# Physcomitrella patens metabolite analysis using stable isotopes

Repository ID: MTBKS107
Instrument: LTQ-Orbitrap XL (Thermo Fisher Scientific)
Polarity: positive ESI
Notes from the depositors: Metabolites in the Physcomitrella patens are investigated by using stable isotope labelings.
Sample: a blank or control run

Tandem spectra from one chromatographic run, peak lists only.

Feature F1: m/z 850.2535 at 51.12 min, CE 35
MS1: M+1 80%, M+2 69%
249.080 = 4
251.087 = 6
267.138 = 15
281.151 = 34
297.124 = 3
325.009 = 6
341.083 = 13
355.058 = 100
370.915 = 25
428.953 = 22
444.839 = 26
502.865 = 28
518.873 = 8
576.584 = 14
592.717 = 3
813.448 = 7
814.460 = 60

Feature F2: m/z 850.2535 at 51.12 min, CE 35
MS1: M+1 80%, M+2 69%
267.146 = 17
281.168 = 36
325.091 = 11
326.072 = 4
341.041 = 11
355.011 = 100
356.046 = 17
371.048 = 25
388.165 = 6
428.828 = 20
429.969 = 13
444.904 = 35
446.010 = 4
469.422 = 4
502.852 = 14
518.848 = 5
576.460 = 13
804.135 = 4
813.894 = 28
814.675 = 60
815.709 = 69
832.605 = 10

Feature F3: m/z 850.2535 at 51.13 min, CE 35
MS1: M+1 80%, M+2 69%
267.224 = 11
269.153 = 3
296.877 = 4
341.054 = 4
355.140 = 27
356.183 = 13
357.120 = 8
370.804 = 15
372.098 = 14
428.930 = 8
429.879 = 8
431.226 = 7
444.994 = 7
445.929 = 8
502.865 = 11
503.861 = 10
504.863 = 4
521.118 = 3
577.667 = 5
815.413 = 100
816.684 = 55
833.831 = 6

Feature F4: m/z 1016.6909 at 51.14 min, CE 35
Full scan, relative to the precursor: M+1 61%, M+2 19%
327.283 = 37
401.144 = 26
527.282 = 78
601.292 = 15
655.220 = 7
726.761 = 9
727.363 = 100
729.315 = 8
837.022 = 6
855.239 = 30
998.671 = 10
999.324 = 5

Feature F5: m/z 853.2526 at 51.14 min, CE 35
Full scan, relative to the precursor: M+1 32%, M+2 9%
269.313 = 7
281.096 = 20
326.350 = 9
355.070 = 20
356.089 = 29
357.179 = 15
371.074 = 12
372.906 = 13
429.117 = 10
429.912 = 22
445.356 = 10
446.024 = 9
447.214 = 11
503.044 = 6
504.795 = 13
507.454 = 10
520.667 = 12
743.563 = 8
808.006 = 8
816.425 = 69
817.420 = 100
835.516 = 16

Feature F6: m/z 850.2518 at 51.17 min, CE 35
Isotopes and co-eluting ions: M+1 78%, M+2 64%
249.059 = 3
251.061 = 6
267.048 = 16
281.058 = 33
296.886 = 5
325.140 = 6
341.121 = 13
355.008 = 100
370.896 = 27
429.003 = 24
444.915 = 27
502.830 = 30
518.936 = 9
576.564 = 12
592.528 = 4
813.663 = 3
814.481 = 66
815.520 = 4

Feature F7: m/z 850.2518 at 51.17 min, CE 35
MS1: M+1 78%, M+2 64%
267.121 = 26
281.130 = 35
282.272 = 8
325.197 = 9
341.093 = 26
342.066 = 8
355.031 = 100
355.967 = 22
358.953 = 6
370.932 = 13
372.075 = 5
429.077 = 17
430.050 = 5
444.735 = 27
445.742 = 6
503.058 = 24
503.824 = 12
576.330 = 6
577.136 = 11
814.025 = 56
814.735 = 86
815.638 = 38

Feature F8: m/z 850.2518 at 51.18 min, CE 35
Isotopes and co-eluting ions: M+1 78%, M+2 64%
249.036 = 4
267.086 = 7
281.044 = 30
282.243 = 11
297.040 = 7
342.170 = 7
355.128 = 59
356.076 = 23
371.130 = 13
371.843 = 10
429.061 = 12
430.092 = 11
445.043 = 15
445.885 = 6
503.988 = 7
520.049 = 8
575.961 = 4
576.599 = 7
577.436 = 6
814.920 = 48
815.614 = 100
816.595 = 38

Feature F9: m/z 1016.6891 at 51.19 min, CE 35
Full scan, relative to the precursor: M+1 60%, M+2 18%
327.299 = 34
401.326 = 24
526.790 = 9
527.425 = 65
529.231 = 3
601.211 = 14
654.845 = 4
727.410 = 100
855.271 = 19
998.269 = 4
999.114 = 8

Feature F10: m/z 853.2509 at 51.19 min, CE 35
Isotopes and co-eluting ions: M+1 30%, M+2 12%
269.036 = 9
281.103 = 13
282.189 = 9
296.859 = 10
341.133 = 9
355.231 = 13
356.232 = 13
357.123 = 14
357.829 = 10
373.149 = 8
431.245 = 9
447.173 = 11
503.953 = 17
504.986 = 7
505.804 = 9
519.700 = 8
601.215 = 7
735.430 = 11
789.735 = 7
802.068 = 6
816.647 = 100
817.612 = 46

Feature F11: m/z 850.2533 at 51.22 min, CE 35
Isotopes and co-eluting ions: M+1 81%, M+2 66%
249.101 = 3
251.084 = 5
265.094 = 3
267.136 = 17
281.130 = 33
296.962 = 4
325.116 = 8
341.035 = 17
355.114 = 100
370.456 = 4
371.057 = 22
428.990 = 23
444.849 = 28
502.804 = 30
518.956 = 6
575.888 = 3
576.618 = 11
813.556 = 9
814.490 = 59

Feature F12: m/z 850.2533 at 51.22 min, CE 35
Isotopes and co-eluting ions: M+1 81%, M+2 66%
251.046 = 8
265.128 = 7
267.003 = 26
268.066 = 7
281.058 = 23
282.097 = 12
340.980 = 14
354.929 = 100
356.056 = 26
370.894 = 41
429.034 = 38
444.855 = 30
445.907 = 10
502.730 = 18
503.556 = 11
549.294 = 7
576.087 = 8
576.958 = 27
783.332 = 6
814.287 = 80
815.238 = 79
815.945 = 25

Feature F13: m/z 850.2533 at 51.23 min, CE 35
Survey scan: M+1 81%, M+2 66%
267.166 = 16
281.129 = 36
282.217 = 26
296.992 = 12
298.123 = 12
325.042 = 18
341.062 = 11
355.088 = 57
356.064 = 35
357.158 = 19
371.205 = 10
428.822 = 14
430.267 = 20
445.941 = 18
447.163 = 10
503.542 = 20
733.509 = 9
802.454 = 11
814.174 = 10
815.351 = 100
816.035 = 59
816.681 = 74

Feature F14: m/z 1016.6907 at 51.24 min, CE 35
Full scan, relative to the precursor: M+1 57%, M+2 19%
327.347 = 37
401.172 = 27
527.357 = 86
601.324 = 16
655.299 = 6
727.285 = 100
729.259 = 7
855.270 = 27
998.953 = 14

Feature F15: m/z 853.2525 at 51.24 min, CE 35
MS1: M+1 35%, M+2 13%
268.107 = 6
281.199 = 27
341.051 = 8
343.011 = 7
355.071 = 20
356.147 = 22
357.033 = 15
358.026 = 11
372.028 = 26
372.920 = 5
417.169 = 8
430.052 = 7
431.266 = 11
444.514 = 8
447.012 = 7
484.341 = 8
503.425 = 9
521.246 = 9
623.596 = 6
807.926 = 8
816.553 = 100
817.568 = 69

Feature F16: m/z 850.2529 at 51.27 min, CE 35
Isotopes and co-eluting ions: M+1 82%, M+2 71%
249.029 = 4
251.100 = 4
267.099 = 19
281.090 = 33
296.960 = 4
325.069 = 6
341.120 = 17
355.016 = 100
370.903 = 25
428.925 = 26
444.919 = 31
502.200 = 5
502.921 = 26
518.791 = 8
576.559 = 14
592.814 = 4
813.549 = 8
814.477 = 62

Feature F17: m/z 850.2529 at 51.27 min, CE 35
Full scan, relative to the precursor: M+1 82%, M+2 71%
267.132 = 12
267.905 = 5
281.120 = 23
282.027 = 6
325.202 = 12
340.972 = 12
355.121 = 100
356.166 = 31
370.855 = 22
388.807 = 4
429.088 = 24
429.990 = 6
444.982 = 28
445.944 = 5
503.296 = 10
503.998 = 7
518.873 = 12
576.136 = 9
576.950 = 10
813.884 = 52
814.762 = 63
815.598 = 45

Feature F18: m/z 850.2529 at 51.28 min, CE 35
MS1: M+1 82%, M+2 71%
267.060 = 11
281.146 = 28
282.076 = 17
283.210 = 6
341.079 = 7
342.078 = 5
355.037 = 40
356.060 = 28
357.158 = 8
370.900 = 18
371.920 = 10
429.244 = 6
444.817 = 10
445.887 = 6
503.374 = 11
504.257 = 12
520.448 = 6
777.613 = 6
814.516 = 8
815.405 = 100
816.514 = 52
817.286 = 5

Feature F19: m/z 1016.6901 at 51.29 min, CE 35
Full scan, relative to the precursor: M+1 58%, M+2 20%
327.280 = 39
401.328 = 21
527.314 = 65
601.258 = 15
727.315 = 100
729.239 = 4
855.388 = 21
998.715 = 8

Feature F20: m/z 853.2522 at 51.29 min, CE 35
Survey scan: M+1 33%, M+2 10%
267.917 = 9
281.177 = 15
283.334 = 7
284.043 = 7
324.897 = 11
326.323 = 10
330.145 = 7
355.026 = 40
356.084 = 10
357.144 = 43
370.924 = 12
373.132 = 8
430.393 = 14
432.010 = 8
447.086 = 11
505.041 = 10
723.397 = 7
815.518 = 17
816.547 = 63
817.652 = 100
819.140 = 8
834.618 = 20

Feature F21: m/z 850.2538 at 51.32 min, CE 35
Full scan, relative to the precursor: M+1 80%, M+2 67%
249.132 = 4
251.024 = 5
267.097 = 17
281.102 = 34
296.960 = 5
325.027 = 7
341.075 = 16
355.046 = 100
370.887 = 22
428.991 = 23
444.919 = 24
502.773 = 24
518.789 = 8
576.661 = 12
592.564 = 4
813.863 = 11
814.551 = 48

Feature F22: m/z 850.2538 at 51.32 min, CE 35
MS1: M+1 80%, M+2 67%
251.098 = 14
265.190 = 6
267.075 = 25
281.158 = 32
281.963 = 8
296.962 = 7
324.988 = 13
341.132 = 17
355.057 = 100
356.139 = 28
370.967 = 14
429.087 = 16
430.040 = 6
444.898 = 18
446.150 = 10
502.901 = 31
576.101 = 9
576.745 = 14
644.544 = 5
814.007 = 57
814.630 = 96
815.585 = 75

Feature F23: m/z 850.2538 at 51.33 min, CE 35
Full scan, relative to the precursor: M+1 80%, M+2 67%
281.120 = 12
282.321 = 10
341.217 = 10
355.087 = 53
356.098 = 17
357.212 = 8
371.425 = 8
372.069 = 6
429.069 = 14
430.124 = 9
430.867 = 4
444.763 = 4
446.049 = 8
446.890 = 5
502.838 = 20
503.854 = 6
504.813 = 4
577.733 = 5
578.904 = 5
814.683 = 24
815.592 = 100
816.647 = 67

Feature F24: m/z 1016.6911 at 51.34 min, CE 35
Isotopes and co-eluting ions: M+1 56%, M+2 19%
327.322 = 39
401.294 = 19
527.331 = 65
601.321 = 13
655.329 = 7
727.343 = 100
729.356 = 4
744.871 = 3
854.729 = 4
855.442 = 18
998.448 = 4
999.137 = 13

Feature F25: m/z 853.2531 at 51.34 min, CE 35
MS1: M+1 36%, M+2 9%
266.828 = 7
281.059 = 24
282.255 = 9
283.227 = 8
343.126 = 8
355.211 = 6
356.084 = 24
357.092 = 21
429.275 = 5
444.939 = 6
445.931 = 6
465.107 = 7
503.289 = 10
505.438 = 22
521.214 = 13
579.118 = 9
714.781 = 6
800.951 = 5
816.012 = 7
816.791 = 60
817.471 = 100
835.792 = 5

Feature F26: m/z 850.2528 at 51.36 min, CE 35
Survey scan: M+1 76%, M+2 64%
249.110 = 3
251.033 = 5
265.127 = 3
267.077 = 16
281.104 = 34
296.894 = 4
324.986 = 8
341.001 = 16
355.132 = 100
370.876 = 24
428.962 = 25
444.914 = 24
502.376 = 5
503.050 = 21
518.911 = 7
575.976 = 5
576.846 = 8
813.757 = 11
814.495 = 54

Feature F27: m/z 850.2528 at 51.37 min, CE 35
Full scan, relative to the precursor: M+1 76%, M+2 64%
251.141 = 4
267.092 = 12
268.028 = 5
281.053 = 36
282.108 = 8
298.710 = 8
325.164 = 9
341.134 = 19
355.022 = 73
356.192 = 26
370.908 = 15
428.958 = 17
429.858 = 4
444.935 = 19
471.108 = 5
502.935 = 21
503.811 = 7
576.284 = 5
577.171 = 6
791.637 = 3
814.588 = 100
815.468 = 66

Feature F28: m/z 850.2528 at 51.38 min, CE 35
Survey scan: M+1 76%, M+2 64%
266.914 = 10
280.996 = 13
282.150 = 15
283.108 = 9
300.334 = 8
355.181 = 44
356.136 = 23
357.082 = 22
370.992 = 8
372.178 = 6
429.390 = 9
430.362 = 6
445.132 = 11
446.134 = 6
503.127 = 13
504.100 = 7
518.888 = 5
578.872 = 7
807.608 = 11
814.175 = 7
815.527 = 84
816.579 = 100

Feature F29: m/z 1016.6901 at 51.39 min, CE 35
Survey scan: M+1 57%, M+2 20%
327.257 = 36
401.322 = 18
527.265 = 68
601.332 = 8
655.184 = 4
727.378 = 100
729.250 = 8
855.335 = 16
998.759 = 14

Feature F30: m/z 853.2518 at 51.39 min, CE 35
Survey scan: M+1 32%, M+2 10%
266.912 = 7
267.953 = 7
281.242 = 12
297.018 = 11
325.115 = 9
355.232 = 39
356.081 = 38
357.162 = 14
358.372 = 20
370.906 = 11
374.061 = 13
405.428 = 9
432.105 = 9
446.155 = 11
447.689 = 7
477.078 = 8
525.770 = 11
579.421 = 8
711.268 = 14
815.275 = 10
816.550 = 46
817.508 = 100

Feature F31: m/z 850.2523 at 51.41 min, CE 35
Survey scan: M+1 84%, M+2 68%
248.998 = 5
251.142 = 5
265.085 = 4
267.013 = 17
281.051 = 35
296.941 = 5
298.840 = 4
325.100 = 8
341.096 = 15
355.088 = 100
370.949 = 33
428.481 = 4
429.123 = 22
444.819 = 31
502.855 = 27
518.785 = 7
576.590 = 14
592.448 = 4
813.633 = 10
814.491 = 64

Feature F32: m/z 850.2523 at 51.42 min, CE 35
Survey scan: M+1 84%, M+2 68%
249.115 = 3
267.226 = 11
281.014 = 24
282.108 = 5
284.827 = 4
296.977 = 7
325.212 = 4
341.124 = 12
355.063 = 66
356.221 = 10
370.993 = 19
429.007 = 23
429.990 = 4
444.847 = 21
503.003 = 24
518.741 = 11
576.650 = 5
592.500 = 4
813.575 = 19
814.581 = 100
815.431 = 22
816.066 = 10

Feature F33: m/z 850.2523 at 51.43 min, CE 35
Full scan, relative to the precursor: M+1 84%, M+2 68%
250.923 = 8
267.289 = 5
268.146 = 6
281.161 = 17
282.104 = 9
340.927 = 24
355.203 = 49
356.113 = 23
356.975 = 12
370.935 = 9
371.989 = 6
372.992 = 6
430.113 = 13
444.676 = 6
445.715 = 11
502.829 = 15
503.797 = 13
773.557 = 6
814.252 = 8
815.291 = 100
816.067 = 92
816.847 = 34

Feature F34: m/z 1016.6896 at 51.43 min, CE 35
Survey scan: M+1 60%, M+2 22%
327.286 = 40
401.237 = 20
527.275 = 73
601.424 = 12
655.317 = 6
726.707 = 8
727.327 = 100
729.236 = 6
855.343 = 25
999.101 = 11

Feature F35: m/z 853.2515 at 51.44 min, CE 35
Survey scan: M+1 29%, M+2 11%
267.148 = 6
282.170 = 9
283.035 = 13
343.005 = 7
355.160 = 15
356.176 = 34
356.987 = 26
358.043 = 10
370.736 = 12
372.085 = 10
383.390 = 7
430.211 = 12
503.424 = 6
504.824 = 18
520.874 = 8
535.582 = 7
582.468 = 10
781.486 = 17
816.682 = 53
817.451 = 100
819.944 = 7
834.423 = 9

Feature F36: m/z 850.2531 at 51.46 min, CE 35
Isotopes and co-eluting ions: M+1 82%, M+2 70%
249.046 = 3
251.047 = 5
265.231 = 3
267.032 = 15
281.115 = 34
296.915 = 6
325.047 = 7
341.186 = 16
355.056 = 100
370.928 = 25
429.023 = 24
444.867 = 27
502.782 = 27
518.805 = 6
576.103 = 6
576.784 = 10
813.798 = 13
814.668 = 53

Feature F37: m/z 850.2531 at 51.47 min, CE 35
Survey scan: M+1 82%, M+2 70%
251.089 = 5
267.087 = 7
268.157 = 7
281.147 = 22
282.049 = 4
294.962 = 5
297.048 = 6
325.189 = 8
341.172 = 12
355.108 = 95
356.125 = 14
371.048 = 22
429.023 = 20
430.083 = 4
444.841 = 27
445.771 = 5
502.366 = 8
503.037 = 18
518.857 = 4
787.934 = 4
814.448 = 100
815.611 = 44

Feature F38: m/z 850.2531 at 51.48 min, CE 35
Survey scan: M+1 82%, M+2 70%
267.140 = 8
267.979 = 8
281.118 = 33
282.261 = 7
341.072 = 5
342.106 = 7
354.978 = 36
356.109 = 27
357.127 = 22
370.955 = 15
371.780 = 9
429.183 = 15
430.124 = 19
430.809 = 8
444.851 = 6
445.873 = 8
502.545 = 14
503.789 = 12
505.017 = 6
814.224 = 6
815.565 = 69
816.561 = 100

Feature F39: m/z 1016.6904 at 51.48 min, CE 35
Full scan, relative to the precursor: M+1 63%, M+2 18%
327.272 = 38
401.201 = 22
527.320 = 60
601.314 = 10
655.168 = 3
727.346 = 100
729.117 = 5
855.281 = 24
998.331 = 4
999.053 = 9

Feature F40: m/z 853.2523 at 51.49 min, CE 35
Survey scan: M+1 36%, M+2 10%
267.150 = 30
267.981 = 8
308.137 = 11
325.806 = 9
342.090 = 17
344.172 = 31
354.904 = 81
356.056 = 33
357.139 = 44
358.237 = 8
369.124 = 11
371.013 = 33
372.122 = 17
373.167 = 14
429.067 = 10
445.023 = 9
503.931 = 25
505.189 = 9
555.497 = 9
815.544 = 31
816.599 = 100
817.522 = 57

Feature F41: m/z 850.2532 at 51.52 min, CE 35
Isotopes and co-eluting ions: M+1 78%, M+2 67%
251.017 = 5
265.084 = 4
267.156 = 17
281.063 = 33
296.915 = 4
325.096 = 7
341.075 = 16
355.115 = 100
370.895 = 23
429.030 = 24
444.846 = 26
502.813 = 26
518.450 = 3
519.052 = 8
575.766 = 3
576.749 = 14
592.546 = 3
813.810 = 14
814.463 = 55

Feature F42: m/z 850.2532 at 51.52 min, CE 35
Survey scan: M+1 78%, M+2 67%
251.095 = 7
267.102 = 8
268.106 = 6
281.121 = 30
325.044 = 7
341.073 = 17
355.022 = 85
356.030 = 12
370.859 = 19
388.352 = 3
428.989 = 11
430.109 = 8
444.802 = 25
445.965 = 3
502.949 = 37
503.923 = 5
518.774 = 10
576.799 = 7
813.180 = 6
813.989 = 13
814.629 = 100
815.642 = 46

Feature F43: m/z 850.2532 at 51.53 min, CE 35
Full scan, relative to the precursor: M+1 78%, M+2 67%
267.102 = 18
267.970 = 7
281.048 = 33
282.221 = 16
283.173 = 7
343.175 = 7
355.085 = 64
356.142 = 47
357.200 = 13
370.894 = 15
428.843 = 8
429.862 = 13
431.147 = 9
445.430 = 5
503.933 = 17
576.717 = 12
578.512 = 10
593.057 = 8
800.786 = 6
814.807 = 30
815.426 = 84
816.505 = 100

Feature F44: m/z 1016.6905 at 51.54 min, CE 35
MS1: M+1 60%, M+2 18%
327.239 = 37
401.269 = 19
527.314 = 60
601.225 = 12
655.236 = 9
727.309 = 100
729.362 = 5
855.240 = 22
998.917 = 16

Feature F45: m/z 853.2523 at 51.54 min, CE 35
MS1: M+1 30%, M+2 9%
267.084 = 12
268.157 = 6
281.117 = 27
282.713 = 16
341.160 = 16
343.084 = 8
355.177 = 48
356.186 = 26
357.094 = 28
358.059 = 8
429.062 = 21
429.866 = 19
446.768 = 8
447.414 = 10
491.148 = 6
505.037 = 10
578.738 = 7
768.443 = 9
772.112 = 9
801.349 = 7
816.718 = 100
817.664 = 85

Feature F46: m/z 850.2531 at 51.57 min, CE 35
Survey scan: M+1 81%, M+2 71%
251.090 = 5
267.112 = 16
281.101 = 32
296.995 = 5
325.106 = 7
341.060 = 14
355.052 = 100
370.894 = 22
429.069 = 26
444.892 = 26
502.895 = 26
518.822 = 10
576.643 = 12
813.759 = 13
814.498 = 49

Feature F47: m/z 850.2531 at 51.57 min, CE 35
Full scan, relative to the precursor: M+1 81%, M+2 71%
251.061 = 5
267.103 = 22
281.063 = 29
282.029 = 5
298.349 = 4
324.859 = 6
341.219 = 9
355.027 = 100
356.189 = 14
370.974 = 33
371.929 = 5
428.956 = 22
430.103 = 8
444.941 = 16
502.399 = 10
503.049 = 13
518.774 = 6
576.082 = 14
577.414 = 7
813.885 = 39
814.530 = 100
815.520 = 49

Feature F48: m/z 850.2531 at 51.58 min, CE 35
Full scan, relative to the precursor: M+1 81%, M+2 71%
267.078 = 10
268.253 = 10
281.140 = 14
282.162 = 9
325.135 = 7
341.032 = 7
355.135 = 46
355.997 = 52
357.133 = 18
370.940 = 12
372.047 = 10
429.065 = 11
429.839 = 7
445.925 = 9
503.922 = 16
519.868 = 9
577.458 = 7
814.016 = 11
814.896 = 20
815.513 = 100
816.114 = 24
816.715 = 66

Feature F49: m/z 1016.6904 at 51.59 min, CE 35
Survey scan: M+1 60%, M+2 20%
327.282 = 35
401.277 = 21
527.386 = 57
601.354 = 9
655.196 = 4
727.401 = 100
729.240 = 4
855.375 = 19
998.850 = 10

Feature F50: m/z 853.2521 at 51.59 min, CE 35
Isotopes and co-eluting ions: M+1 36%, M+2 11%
252.175 = 9
267.054 = 14
268.188 = 9
281.107 = 15
282.187 = 9
283.209 = 7
327.090 = 9
355.045 = 23
355.961 = 19
357.092 = 30
431.068 = 20
432.041 = 17
446.023 = 9
446.833 = 14
448.007 = 9
503.092 = 7
504.215 = 17
577.759 = 8
785.642 = 8
816.456 = 96
817.384 = 100
818.164 = 24

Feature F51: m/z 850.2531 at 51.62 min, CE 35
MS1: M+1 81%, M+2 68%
251.067 = 5
265.075 = 3
266.982 = 14
281.096 = 32
297.035 = 4
325.023 = 8
341.158 = 13
355.066 = 100
371.052 = 22
429.010 = 23
444.885 = 29
502.818 = 23
518.771 = 6
576.672 = 10
813.696 = 5
814.506 = 55

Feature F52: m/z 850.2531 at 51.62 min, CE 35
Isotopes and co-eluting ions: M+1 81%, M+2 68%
249.245 = 6
250.826 = 6
267.059 = 16
268.135 = 7
280.992 = 33
282.021 = 8
325.116 = 7
341.064 = 13
355.018 = 70
356.048 = 23
370.955 = 20
372.004 = 8
429.029 = 18
444.977 = 28
446.043 = 5
502.840 = 18
519.142 = 9
576.475 = 12
577.190 = 9
814.310 = 100
814.951 = 33
815.668 = 50

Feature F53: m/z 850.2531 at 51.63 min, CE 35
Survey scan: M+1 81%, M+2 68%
267.035 = 7
281.193 = 16
281.972 = 7
283.106 = 8
341.173 = 6
355.074 = 35
356.149 = 41
357.148 = 15
359.697 = 4
372.015 = 5
373.016 = 5
428.686 = 7
429.296 = 6
444.882 = 9
446.116 = 5
502.973 = 8
503.791 = 4
504.808 = 9
813.929 = 6
815.439 = 100
816.323 = 65
816.989 = 25

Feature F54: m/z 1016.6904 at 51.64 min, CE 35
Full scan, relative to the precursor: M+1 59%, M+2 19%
327.353 = 41
401.296 = 17
527.353 = 65
601.321 = 12
655.440 = 4
726.841 = 8
727.448 = 100
729.352 = 5
855.343 = 21
998.502 = 4
999.156 = 10

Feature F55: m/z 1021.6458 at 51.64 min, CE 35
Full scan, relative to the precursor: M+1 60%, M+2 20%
423.330 = 5
495.297 = 25
549.391 = 28
695.432 = 100
696.565 = 10
749.465 = 59
750.649 = 5
895.509 = 30
896.640 = 5

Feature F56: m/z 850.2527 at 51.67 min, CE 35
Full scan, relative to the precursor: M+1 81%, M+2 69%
249.153 = 3
251.042 = 5
265.177 = 3
267.091 = 16
281.109 = 32
297.019 = 5
325.069 = 7
341.070 = 15
355.162 = 100
371.047 = 21
429.047 = 27
444.896 = 23
502.373 = 7
503.005 = 22
576.323 = 9
576.985 = 5
813.153 = 3
813.776 = 7
814.508 = 55

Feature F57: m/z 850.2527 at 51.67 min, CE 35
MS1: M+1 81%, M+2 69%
251.084 = 11
267.033 = 17
281.171 = 34
296.923 = 4
325.035 = 4
341.127 = 16
342.109 = 3
354.988 = 90
356.125 = 18
370.862 = 21
428.860 = 23
444.511 = 6
445.156 = 29
445.909 = 3
502.920 = 20
503.895 = 4
518.839 = 6
576.526 = 11
813.686 = 18
814.560 = 100
815.632 = 33
832.720 = 4

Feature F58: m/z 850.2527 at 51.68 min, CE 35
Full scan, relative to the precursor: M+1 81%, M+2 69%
267.037 = 6
267.981 = 4
281.097 = 20
282.239 = 7
342.097 = 4
355.168 = 33
356.095 = 20
356.968 = 5
371.024 = 9
371.947 = 9
372.971 = 4
429.028 = 4
429.987 = 8
445.030 = 15
445.984 = 8
502.943 = 5
504.051 = 5
504.973 = 6
577.774 = 4
814.529 = 14
815.508 = 100
816.517 = 41

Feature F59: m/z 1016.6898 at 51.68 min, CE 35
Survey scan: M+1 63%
327.260 = 37
401.205 = 19
527.237 = 65
601.242 = 10
655.284 = 7
726.788 = 11
727.418 = 100
855.307 = 24
998.654 = 10
999.277 = 8

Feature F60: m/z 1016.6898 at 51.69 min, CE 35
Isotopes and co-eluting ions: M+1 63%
327.289 = 51
328.385 = 4
401.319 = 20
402.378 = 4
527.315 = 73
528.366 = 12
601.281 = 9
655.183 = 3
727.323 = 100
728.391 = 31
729.402 = 5
855.201 = 23
856.412 = 9
999.053 = 15
1000.075 = 6

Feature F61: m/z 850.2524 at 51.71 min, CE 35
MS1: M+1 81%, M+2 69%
249.125 = 4
251.069 = 5
267.166 = 15
281.108 = 35
296.953 = 5
325.128 = 7
341.124 = 17
355.061 = 100
370.930 = 26
428.999 = 24
444.295 = 4
444.997 = 30
502.271 = 5
502.923 = 24
518.752 = 8
576.610 = 12
592.649 = 4
813.592 = 7
814.501 = 60

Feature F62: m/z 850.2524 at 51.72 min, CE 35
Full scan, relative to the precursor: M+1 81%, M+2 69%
248.950 = 4
251.104 = 4
266.996 = 11
281.161 = 29
282.096 = 4
325.231 = 3
341.071 = 17
355.076 = 76
356.236 = 8
370.909 = 21
428.971 = 18
445.049 = 14
502.898 = 17
504.029 = 4
519.037 = 5
576.026 = 4
592.687 = 3
813.194 = 3
813.800 = 8
814.528 = 100
815.545 = 31
832.664 = 6

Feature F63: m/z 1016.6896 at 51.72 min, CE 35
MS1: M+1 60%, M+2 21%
327.340 = 39
401.197 = 19
527.381 = 67
601.379 = 9
655.345 = 3
727.299 = 100
729.336 = 4
854.885 = 5
855.514 = 20
998.626 = 6
999.228 = 6
